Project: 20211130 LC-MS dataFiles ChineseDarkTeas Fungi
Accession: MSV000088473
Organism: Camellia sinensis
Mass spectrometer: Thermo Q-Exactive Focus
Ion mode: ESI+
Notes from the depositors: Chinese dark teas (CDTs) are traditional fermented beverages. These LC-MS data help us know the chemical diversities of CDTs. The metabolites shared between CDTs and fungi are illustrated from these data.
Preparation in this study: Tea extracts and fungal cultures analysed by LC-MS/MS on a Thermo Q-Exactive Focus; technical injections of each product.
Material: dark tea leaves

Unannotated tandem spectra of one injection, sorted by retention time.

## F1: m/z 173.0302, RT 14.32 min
#mass|intensity
80.993|61
97.008|65
99.003|296
104.009|63
122.019|808
126.998|40
132.004|245
150.014|999
173.030|38

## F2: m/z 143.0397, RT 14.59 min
#mass|intensity
56.965|271
61.008|57
70.013|309
79.018|999
88.023|282
97.008|71
100.112|35
114.115|84
120.024|168

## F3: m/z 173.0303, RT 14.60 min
#mass|intensity
80.993|66
97.008|62
99.003|288
104.009|65
122.019|779
126.998|47
132.004|255
150.014|999
173.031|52

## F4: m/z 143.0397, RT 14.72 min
#mass|intensity
56.965|300
61.007|61
70.013|356
79.018|999
85.076|31
88.023|327
97.008|79
100.112|31
114.115|74
120.024|174

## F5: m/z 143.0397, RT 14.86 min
#mass|intensity
56.965|279
61.008|57
70.013|340
79.018|999
88.023|318
97.008|61
100.112|32
114.115|81
120.024|150

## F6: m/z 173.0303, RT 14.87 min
#mass|intensity
60.987|37
80.993|159
99.004|198
104.009|181
122.020|739
132.004|327
150.014|999

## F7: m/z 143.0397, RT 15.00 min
#mass|intensity
56.965|273
61.008|49
70.013|338
79.018|999
88.023|277
97.008|59
114.115|93
120.024|133

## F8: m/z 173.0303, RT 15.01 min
#mass|intensity
78.998|33
80.993|122
99.003|310
104.009|169
122.019|741
132.004|330
150.014|999

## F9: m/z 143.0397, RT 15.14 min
#mass|intensity
56.965|267
61.007|72
70.013|363
79.018|999
88.023|264
97.008|53
100.112|41
114.115|88
120.024|109

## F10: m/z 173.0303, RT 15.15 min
#mass|intensity
80.993|60
97.008|68
99.003|326
104.009|79
122.019|784
126.998|33
132.004|214
150.014|999
173.030|51

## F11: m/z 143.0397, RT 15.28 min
#mass|intensity
56.965|287
61.008|53
70.013|371
79.018|999
88.023|255
97.008|42
114.115|68
120.024|101

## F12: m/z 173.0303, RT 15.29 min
#mass|intensity
80.993|61
97.008|65
99.003|300
104.009|73
122.019|748
126.998|37
132.004|222
145.036|36
150.014|999
173.030|61

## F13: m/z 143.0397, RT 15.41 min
#mass|intensity
56.965|296
61.008|72
70.013|403
79.018|999
88.023|232
97.008|43
100.112|35
114.115|73
120.024|77

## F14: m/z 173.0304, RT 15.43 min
#mass|intensity
62.051|30
80.993|124
99.004|230
104.009|118
122.019|620
132.004|346
150.014|999

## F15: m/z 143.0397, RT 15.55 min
#mass|intensity
56.965|292
61.007|67
70.013|415
79.018|999
88.023|213
100.112|32
114.115|62
120.024|59

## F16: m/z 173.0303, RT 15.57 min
#mass|intensity
78.997|31
80.993|63
97.008|49
99.004|279
104.009|70
122.020|752
132.004|219
145.036|31
150.014|999
173.031|50

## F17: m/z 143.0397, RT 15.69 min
#mass|intensity
56.965|353
61.008|62
70.013|343
79.018|999
88.023|292
114.115|54
120.024|37

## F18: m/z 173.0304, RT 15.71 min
#mass|intensity
78.997|30
80.993|74
97.008|63
99.003|270
100.112|47
104.009|64
122.019|779
126.998|33
132.004|248
145.036|41
150.014|999
173.030|75

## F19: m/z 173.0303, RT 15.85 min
#mass|intensity
73.909|32
78.997|44
80.993|62
86.028|39
99.003|253
100.112|38
104.009|87
122.019|813
132.004|221
150.014|999
173.029|56

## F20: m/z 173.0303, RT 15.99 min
#mass|intensity
78.997|31
80.993|69
97.008|67
99.003|316
100.112|49
104.009|64
122.019|749
126.998|30
132.004|218
145.036|34
150.014|999
173.030|83

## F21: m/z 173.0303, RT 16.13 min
#mass|intensity
78.997|35
80.993|53
97.008|60
99.003|321
100.112|45
104.009|75
122.019|801
126.998|39
128.144|32
132.004|229
141.070|37
145.035|50
150.014|999
173.031|83

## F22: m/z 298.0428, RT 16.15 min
#mass|intensity
50.034|17
115.055|21
158.069|37
171.045|23
172.047|28
186.064|22
213.056|27
214.058|179
223.098|26
226.086|123
241.110|100
266.152|23
268.134|119
276.215|19
280.170|191
282.149|196
283.157|87
298.043|999

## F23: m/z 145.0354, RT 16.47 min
#mass|intensity
60.958|36
62.929|80
78.997|50
81.014|60
97.008|181
99.004|72
100.112|91
104.009|40
121.966|150
122.020|999
145.035|90

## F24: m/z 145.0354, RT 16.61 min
#mass|intensity
60.958|39
62.929|127
78.997|56
81.014|78
90.020|33
97.008|147
99.004|84
100.112|139
104.009|54
121.966|324
122.019|999
145.036|90

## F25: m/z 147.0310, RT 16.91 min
#mass|intensity
64.928|77
97.008|74
99.004|40
123.965|158
124.015|999
142.026|146
147.031|142

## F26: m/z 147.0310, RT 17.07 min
#mass|intensity
64.928|107
106.004|34
123.965|274
124.015|999
142.025|48
147.031|45

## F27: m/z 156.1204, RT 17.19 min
#mass|intensity
59.032|101
77.042|344
87.062|68
93.037|30
105.073|999
124.862|31
133.105|313

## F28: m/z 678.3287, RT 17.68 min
#mass|intensity
121.065|999
148.065|54
357.182|632
375.323|71
507.034|63
678.324|312

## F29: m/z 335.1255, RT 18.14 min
#mass|intensity
123.045|143
151.039|416
169.817|97
179.034|402
279.123|832
317.176|999
335.126|810

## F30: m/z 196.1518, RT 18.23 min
#mass|intensity
61.011|304
73.047|255
79.021|69
81.070|210
91.058|999
93.037|35
105.074|134
107.052|99
155.125|73
173.136|769
196.152|148

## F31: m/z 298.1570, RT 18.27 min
#mass|intensity
161.879|20
222.103|21
237.091|23
237.128|188
239.107|28
247.113|46
265.122|129
283.133|124
298.156|999

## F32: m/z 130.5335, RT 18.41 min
#mass|intensity
68.994|41
72.937|39
77.999|350
87.004|999
90.948|34
96.010|49
113.964|379

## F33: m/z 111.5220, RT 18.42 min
#mass|intensity
57.817|51
63.333|53
79.498|127
86.276|57
88.005|108
88.503|999
89.002|244

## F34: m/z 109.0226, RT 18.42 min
#mass|intensity
67.055|84
70.942|35
77.001|351
86.007|999
95.012|54

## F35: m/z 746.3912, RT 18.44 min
#mass|intensity
121.065|999
202.999|56
357.182|797
394.411|64
467.251|59
607.127|60
639.071|57
746.395|107

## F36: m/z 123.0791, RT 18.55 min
#mass|intensity
58.276|40
58.791|40
82.053|999
118.506|38
123.080|334

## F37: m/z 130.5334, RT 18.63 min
#mass|intensity
68.994|35
72.937|38
77.999|347
87.004|999
90.948|34
96.010|60
113.964|348

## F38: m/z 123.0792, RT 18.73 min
#mass|intensity
81.070|38
82.053|999
123.081|248

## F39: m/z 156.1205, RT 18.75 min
#mass|intensity
59.032|66
62.990|47
75.026|37
77.042|349
87.063|52
93.037|104
105.073|999
115.094|46
128.089|124
133.105|286
156.120|48

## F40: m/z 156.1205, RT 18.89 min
#mass|intensity
59.031|80
62.990|52
75.026|36
77.042|374
87.062|63
93.037|101
100.058|37
105.073|999
115.094|64
128.089|119
133.105|244
156.121|46

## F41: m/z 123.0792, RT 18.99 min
#mass|intensity
82.053|999
123.080|139

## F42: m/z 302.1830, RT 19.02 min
#mass|intensity
69.070|32
133.065|31
161.060|118
162.064|97
190.059|71
228.111|36
245.117|236
246.121|999
302.184|281

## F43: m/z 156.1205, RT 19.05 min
#mass|intensity
59.032|173
75.026|49
77.042|342
87.063|119
93.037|52
105.073|999
115.094|39
133.104|250

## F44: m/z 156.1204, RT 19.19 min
#mass|intensity
59.031|90
62.990|41
75.026|43
77.042|388
87.063|67
93.037|126
98.048|61
105.073|999
115.094|43
128.089|126
133.105|304
156.121|35

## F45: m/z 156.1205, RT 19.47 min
#mass|intensity
59.032|94
62.990|48
75.026|41
77.042|370
81.000|36
87.062|53
93.037|135
98.048|83
100.058|31
105.073|999
110.072|38
115.094|49
128.089|145
133.105|280
139.074|63
156.122|44

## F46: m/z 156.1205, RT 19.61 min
#mass|intensity
59.032|55
62.990|48
75.026|48
77.042|383
87.063|62
93.037|132
98.048|41
100.058|32
105.073|999
115.095|41
128.089|126
133.105|290
139.074|45

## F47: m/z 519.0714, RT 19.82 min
#mass|intensity
60.996|9
84.890|10
463.567|13
502.070|296
504.049|175
519.072|999

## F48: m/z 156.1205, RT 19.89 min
#mass|intensity
59.032|83
62.990|35
75.026|50
77.042|368
81.000|41
87.062|61
93.037|91
98.048|128
100.058|38
105.073|999
110.072|48
115.094|56
128.089|109
133.105|280
139.074|88
156.120|46

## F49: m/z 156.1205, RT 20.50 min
#mass|intensity
59.032|188
77.042|417
87.062|46
93.037|68
95.090|45
98.048|192
105.073|999
115.094|66
133.105|207
136.923|43
139.074|164

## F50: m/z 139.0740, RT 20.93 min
#mass|intensity
57.021|360
58.029|78
98.048|999
122.071|45
139.075|76

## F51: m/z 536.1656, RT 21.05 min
#mass|intensity
56.963|47
73.047|284
91.058|601
149.045|303
167.056|450
223.884|49
225.044|180
266.999|247
281.052|175
283.030|214
299.062|999
344.976|197
359.028|67
415.038|226
503.109|420
519.142|365
536.164|730

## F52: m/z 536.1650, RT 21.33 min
#mass|intensity
73.047|654
91.058|319
149.045|233
167.056|265
225.043|101
265.020|38
266.999|235
281.052|153
283.031|175
299.062|999
344.976|155
359.031|90
415.037|332
503.108|392
519.140|299
536.167|720

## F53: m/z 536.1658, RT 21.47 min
#mass|intensity
73.047|585
91.058|354
114.892|39
149.045|306
167.056|384
225.043|184
265.025|41
267.000|246
281.051|174
283.031|195
299.062|999
338.658|45
344.977|223
359.030|43
415.038|284
499.556|42
500.786|39
501.859|45
503.043|54
503.109|493
519.139|427
536.166|892

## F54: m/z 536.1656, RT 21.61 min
#mass|intensity
73.047|691
91.058|319
149.045|276
167.056|302
225.043|209
239.096|63
265.021|46
267.000|233
281.051|150
283.030|311
299.062|999
344.977|244
359.028|44
411.033|30
415.038|358
503.110|339
519.138|220
536.167|632

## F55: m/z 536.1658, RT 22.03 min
#mass|intensity
73.047|380
73.876|61
84.909|63
85.954|65
91.058|757
95.858|72
114.073|61
149.045|116
167.056|458
225.043|140
239.096|78
267.000|263
281.051|120
283.032|277
299.062|920
344.977|240
359.029|86
415.037|308
503.109|370
519.140|329
536.168|999

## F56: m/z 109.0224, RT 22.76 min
#mass|intensity
70.942|64
77.001|344
86.007|999

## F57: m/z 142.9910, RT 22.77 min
#mass|intensity
56.965|361
61.008|104
70.013|641
79.018|999
88.023|67
118.968|37

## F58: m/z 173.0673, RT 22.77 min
#mass|intensity
80.993|140
82.014|620
99.003|265
100.025|999
100.112|110
104.009|144
117.970|47
118.035|226
122.020|694
123.041|164
128.143|38
132.004|238
141.052|41
150.014|879

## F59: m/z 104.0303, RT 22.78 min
#mass|intensity
60.958|999
72.009|167
81.014|428
90.020|172

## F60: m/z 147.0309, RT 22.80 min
#mass|intensity
60.987|41
64.928|141
78.997|39
106.004|40
123.965|316
124.015|999
142.026|69
147.031|71

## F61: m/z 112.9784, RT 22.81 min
#mass|intensity
71.940|38
71.952|54
80.996|156
90.001|999
99.006|491
108.011|33

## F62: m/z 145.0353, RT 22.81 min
#mass|intensity
60.987|36
62.929|506
78.997|50
80.939|31
81.015|84
90.020|40
97.008|31
103.956|91
104.009|45
121.966|999
122.019|532

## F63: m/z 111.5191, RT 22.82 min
#mass|intensity
57.935|72
58.933|47
67.990|61
69.994|42
78.993|42
79.997|52
88.004|999
89.002|862
91.006|64
93.052|50
97.010|342
98.007|327
100.011|215
